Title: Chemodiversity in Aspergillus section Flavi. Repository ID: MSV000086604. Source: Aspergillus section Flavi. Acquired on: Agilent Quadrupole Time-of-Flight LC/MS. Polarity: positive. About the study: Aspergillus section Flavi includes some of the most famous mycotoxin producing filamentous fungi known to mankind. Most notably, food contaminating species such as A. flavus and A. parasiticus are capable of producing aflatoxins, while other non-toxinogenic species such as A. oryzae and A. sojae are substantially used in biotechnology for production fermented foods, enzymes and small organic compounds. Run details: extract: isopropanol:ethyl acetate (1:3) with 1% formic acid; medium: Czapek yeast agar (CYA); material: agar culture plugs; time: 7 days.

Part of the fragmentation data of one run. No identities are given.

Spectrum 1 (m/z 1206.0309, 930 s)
#m/z	Intensity
1206.0361	100
614.5128	85
615.5132	14
614.9796	4
614.6710	4
1078.4025	3
615.9054	3
1182.6891	2
619.7534	2
1199.0640	2
614.9007	2
631.8674	2

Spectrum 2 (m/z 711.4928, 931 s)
#m/z	Intensity
711.4913	100
59.0600	71
671.3843	2

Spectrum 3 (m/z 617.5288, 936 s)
#m/z	Intensity
617.5292	100
226.9537	23
175.1071	17
375.8231	14

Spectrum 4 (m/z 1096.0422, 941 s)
#m/z	Intensity
1096.0446	100
559.5171	65
834.5955	4
560.5222	3
559.8088	3
560.1646	2
559.2012	2
559.9595	2
559.9099	2
1089.0505	2
556.4417	1
559.8433	1

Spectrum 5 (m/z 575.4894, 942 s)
#m/z	Intensity
79.0532	100
240.0285	60
341.1714	24
390.2950	15

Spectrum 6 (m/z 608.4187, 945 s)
#m/z	Intensity
608.4208	100
59.0598	25
71.0590	18
223.9897	18
575.7155	4
66.0766	2
605.9252	2
71.1033	1

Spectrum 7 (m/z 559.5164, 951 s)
#m/z	Intensity
559.5183	100
55.0165	14
422.2499	1

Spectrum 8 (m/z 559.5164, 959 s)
#m/z	Intensity
559.5164	100
148.0352	5
556.3835	4
556.0667	2
391.9895	1

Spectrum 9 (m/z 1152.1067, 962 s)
#m/z	Intensity
587.5464	100
588.5463	18
1152.1107	12
587.8793	3
1105.7052	2
587.7194	2

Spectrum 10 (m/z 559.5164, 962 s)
#m/z	Intensity
559.5161	100
101.0701	46
154.9703	5
556.2800	4
342.2286	1

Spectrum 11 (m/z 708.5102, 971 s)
#m/z	Intensity
46.0645	100
495.2650	92
551.3284	72
607.3922	20
439.2015	18
45.0437	14
383.1402	8
57.0685	5
327.0768	4
496.2752	4
497.2728	3
663.4572	3
552.5353	3
608.3989	3
609.3983	2

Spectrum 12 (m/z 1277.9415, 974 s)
#m/z	Intensity
1277.9403	100
615.4961	45
685.4344	28
616.4977	6
686.4381	4
348.0582	2
613.0687	1
685.5558	1
615.8918	1

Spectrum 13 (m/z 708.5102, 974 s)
#m/z	Intensity
495.2655	100
46.0643	89
551.3279	78
607.3887	29
439.2048	23
552.3306	13
423.5084	9
45.0434	8
663.4556	6
553.3300	4
147.1185	4
551.6157	3
664.4564	3
495.3942	3
608.4913	2
383.1389	2
495.8302	2

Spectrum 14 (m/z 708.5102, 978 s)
#m/z	Intensity
551.3264	100
495.2639	61
46.0644	59
439.2076	11
607.3842	10
383.1332	10
41.0365	8
443.8568	6
550.7149	3
440.0806	3
551.8221	3
412.3970	3
442.2841	3
551.6078	3
495.9589	2
641.5225	2

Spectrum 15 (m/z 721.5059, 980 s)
#m/z	Intensity
721.5066	100
59.0596	41
111.0444	2

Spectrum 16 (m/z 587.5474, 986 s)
#m/z	Intensity
587.5467	100
294.0325	22
151.9655	8
499.3258	4
294.1237	3
586.0212	2
477.2498	1

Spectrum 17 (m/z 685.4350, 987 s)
#m/z	Intensity
685.4371	100
617.5114	68
667.6477	38
126.9202	14
668.9719	12
59.0599	10
276.1655	9
617.9828	9
668.6498	8
649.6327	7
668.0511	2
618.4724	2
617.6084	2
59.0889	1

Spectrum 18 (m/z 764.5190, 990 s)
#m/z	Intensity
388.2103	100
126.0155	31
253.1940	23
69.0681	21
764.5228	14
57.0687	12
115.0733	11
83.0477	10
377.3187	8
389.2127	6
209.1336	6
101.0693	5
107.0849	4
419.8763	3
293.2300	3
129.1015	3
175.1485	2
157.0989	2
59.0597	2
263.1996	2

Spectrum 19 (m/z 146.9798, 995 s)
#m/z	Intensity
64.9267	100
105.9525	80

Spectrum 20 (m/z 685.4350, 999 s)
#m/z	Intensity
685.4341	100
213.1846	7
377.3103	5
600.9292	3
681.3245	2
683.2471	1
681.9833	1

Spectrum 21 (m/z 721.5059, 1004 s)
#m/z	Intensity
721.5082	100
59.0598	54
717.2767	3
613.3954	2
717.0593	2
718.5313	1
153.0111	1
278.0696	1

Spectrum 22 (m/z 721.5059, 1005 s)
#m/z	Intensity
59.0596	100
235.8525	15
60.0792	15
590.0021	15
357.2803	8
58.9366	4
465.3112	4
235.9059	4
505.5492	2
194.1640	2
188.8330	2

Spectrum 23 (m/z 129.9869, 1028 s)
#m/z	Intensity
60.0579	100
43.0366	56
74.0951	23
85.9990	13

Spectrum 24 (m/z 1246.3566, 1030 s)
#m/z	Intensity
1246.3639	100
702.8162	21
750.6869	20
59.0594	10
550.7086	9
129.9875	8
602.3881	6
98.9642	6
1184.2953	2

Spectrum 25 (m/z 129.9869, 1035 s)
#m/z	Intensity
42.0333	100
60.0629	76
42.0674	6
42.0560	4

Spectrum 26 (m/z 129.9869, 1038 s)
#m/z	Intensity
60.0434	100
41.6539	38
60.0574	16
60.0919	4

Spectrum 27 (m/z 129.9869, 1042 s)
#m/z	Intensity
84.0441	100
85.9989	57
60.0626	28

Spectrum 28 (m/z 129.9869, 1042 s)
#m/z	Intensity
42.0333	100
43.0165	17
42.0587	4

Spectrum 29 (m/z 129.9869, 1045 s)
#m/z	Intensity
85.9964	100
61.0473	68
86.0216	2

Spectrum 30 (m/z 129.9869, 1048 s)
#m/z	Intensity
44.0212	100
44.0538	8
103.8043	3

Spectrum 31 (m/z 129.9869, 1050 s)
#m/z	Intensity
84.0428	100
74.0952	77
88.1103	9
84.0774	5

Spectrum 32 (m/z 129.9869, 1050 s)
#m/z	Intensity
44.0199	100
50.4096	60
43.0536	52
42.3282	11
58.1630	4

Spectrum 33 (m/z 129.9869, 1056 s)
#m/z	Intensity
59.0592	100
57.0693	64
84.4294	9
42.0341	8
59.1021	4

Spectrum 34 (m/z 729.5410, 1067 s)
#m/z	Intensity
729.5403	100
428.2834	40
449.2993	38
41.0374	36
319.2260	29
131.0455	29
429.2900	24
645.4452	21
413.2648	16
175.1069	14
357.2063	13
669.4894	10
457.2075	6
429.9774	6
205.0845	5
449.3432	4
425.1609	4
357.4097	3
450.9559	3
223.1316	3
425.9411	2
41.0576	2

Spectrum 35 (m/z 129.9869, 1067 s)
#m/z	Intensity
41.0377	100
59.0588	55
57.0689	32
125.8242	19
41.0710	9

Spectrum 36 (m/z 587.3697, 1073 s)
#m/z	Intensity
587.3696	100
365.2062	57
522.7151	26
412.0466	14
539.1890	7
218.0562	7
190.0247	6
270.8620	5

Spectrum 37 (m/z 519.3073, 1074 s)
#m/z	Intensity
174.9398	100
129.9876	94
241.0856	65
325.1393	60
519.3068	30
257.0744	16
181.1856	15
68.9496	9
241.1668	3

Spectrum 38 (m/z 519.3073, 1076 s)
#m/z	Intensity
151.9705	100
257.0750	98
183.0196	19
152.0468	5
183.0366	5

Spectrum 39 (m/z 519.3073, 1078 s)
#m/z	Intensity
85.9969	100
257.0785	17
151.8208	9
129.9865	9
365.8148	5
86.0470	4

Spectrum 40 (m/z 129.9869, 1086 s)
#m/z	Intensity
60.0631	100
57.0693	66
74.3917	29
61.3013	9
60.0921	4

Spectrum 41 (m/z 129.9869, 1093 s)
#m/z	Intensity
84.0624	100
85.9959	76
60.0619	76
42.0317	68
57.0691	56
43.0364	56
61.0466	29
88.0588	17
60.0755	16
88.0715	7
96.1283	6

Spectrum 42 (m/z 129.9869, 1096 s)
#m/z	Intensity
88.0757	100
60.0629	86
85.9957	41
61.0464	30
88.1170	5
61.0574	4

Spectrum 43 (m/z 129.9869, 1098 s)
#m/z	Intensity
85.9967	100
59.0599	83
60.0635	76
101.9637	55
60.0455	41

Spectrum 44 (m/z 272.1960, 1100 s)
#m/z	Intensity
272.1954	100
186.0085	27

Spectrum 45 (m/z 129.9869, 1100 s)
#m/z	Intensity
85.9958	100
43.0907	47

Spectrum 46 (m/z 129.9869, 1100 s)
#m/z	Intensity
60.0438	100
47.6447	23
60.2918	20
42.0327	16
60.0780	4

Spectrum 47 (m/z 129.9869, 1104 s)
#m/z	Intensity
42.0322	100
41.0373	63
43.0547	51
42.0541	4
41.0606	3

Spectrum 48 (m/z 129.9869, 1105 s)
#m/z	Intensity
83.0614	100
57.0697	46
70.0635	29
43.0298	15
83.0969	8
102.1036	6

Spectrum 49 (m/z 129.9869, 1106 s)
#m/z	Intensity
58.0640	100
51.5824	60
94.0382	17

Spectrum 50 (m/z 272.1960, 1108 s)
#m/z	Intensity
88.0753	100
44.0482	31
128.1062	16
134.0121	3

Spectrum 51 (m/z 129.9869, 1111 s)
#m/z	Intensity
60.0449	100
59.0606	84
85.9974	27
60.0840	2

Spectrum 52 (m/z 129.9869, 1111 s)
#m/z	Intensity
60.0443	100
42.0321	87
61.0451	52
43.0368	13
60.0777	4

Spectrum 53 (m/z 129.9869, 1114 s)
#m/z	Intensity
60.0443	100
59.0612	94
42.0323	47
43.0166	26
71.0487	22
73.0460	10
60.0868	5

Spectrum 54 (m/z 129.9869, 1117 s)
#m/z	Intensity
42.0327	100
43.2181	10
43.0436	3
42.0673	3

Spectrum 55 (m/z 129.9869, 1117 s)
#m/z	Intensity
43.0162	100
77.1195	29
120.0886	15

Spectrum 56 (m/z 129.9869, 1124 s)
#m/z	Intensity
57.0697	100
74.0951	68
124.8725	56
57.9821	17

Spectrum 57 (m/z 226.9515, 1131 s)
#m/z	Intensity
46.9858	100
195.1026	46
62.9292	40
197.1109	23
209.1084	20
152.9427	17
47.0112	3
